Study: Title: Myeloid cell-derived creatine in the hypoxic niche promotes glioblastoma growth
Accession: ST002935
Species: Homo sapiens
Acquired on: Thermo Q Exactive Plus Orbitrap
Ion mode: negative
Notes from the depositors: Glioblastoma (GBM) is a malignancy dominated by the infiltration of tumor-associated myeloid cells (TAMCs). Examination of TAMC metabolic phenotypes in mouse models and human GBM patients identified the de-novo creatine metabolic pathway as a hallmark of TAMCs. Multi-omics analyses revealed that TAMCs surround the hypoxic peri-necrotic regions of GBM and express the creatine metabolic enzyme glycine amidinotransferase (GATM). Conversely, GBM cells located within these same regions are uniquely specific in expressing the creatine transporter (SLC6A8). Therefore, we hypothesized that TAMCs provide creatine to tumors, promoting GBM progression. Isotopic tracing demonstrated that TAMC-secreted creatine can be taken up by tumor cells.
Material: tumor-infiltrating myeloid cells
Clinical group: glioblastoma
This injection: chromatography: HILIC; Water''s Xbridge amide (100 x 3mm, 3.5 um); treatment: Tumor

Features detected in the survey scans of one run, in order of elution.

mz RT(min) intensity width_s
199.9704 7.07 1.1e5 18
443.9906 7.07 1.1e5 10
332.4787 7.07 1.1e5 20
446.6534 7.07 1.1e5 18
275.4812 7.07 1.0e5 12
496.9938 7.07 1.0e5 8
552.6595 7.07 1.0e5 14
551.9935 7.07 9.8e4 8
568.9978 7.07 8.8e4 16
252.9736 7.07 8.6e4 12
433.4931 7.07 8.4e4 12
459.9953 7.07 8.2e4 12
544.4913 7.07 8.1e4 6
660.0005 7.07 7.6e4 14
569.9961 7.07 7.0e4 8
766.0106 7.07 6.9e4 10
482.6550 7.07 6.4e4 8
483.3205 7.07 6.2e4 20
110.9168 7.07 6.0e4 20
514.6625 7.07 6.0e4 14
642.3320 7.07 5.9e4 18
274.4826 7.07 5.5e4 20
766.6761 7.07 5.3e4 14
391.6536 7.07 5.0e4 20
120.0294 7.07 4.8e4 24
181.0387 7.07 4.7e4 12
764.0128 7.07 4.6e4 10
360.9776 7.07 4.4e4 12
458.9951 7.07 4.1e4 16
207.0543 7.07 3.5e4 12
386.4806 7.07 3.1e4 18
127.9838 7.07 2.3e4 14
464.9866 7.10 2.8e5 20
128.0411 7.10 2.6e5 10
128.0113 7.10 2.4e5 20
126.9983 7.10 1.9e5 18
553.3251 7.10 1.4e5 16
481.9889 7.10 1.3e5 18
145.0143 7.10 1.2e5 18
174.0409 7.10 1.2e5 16
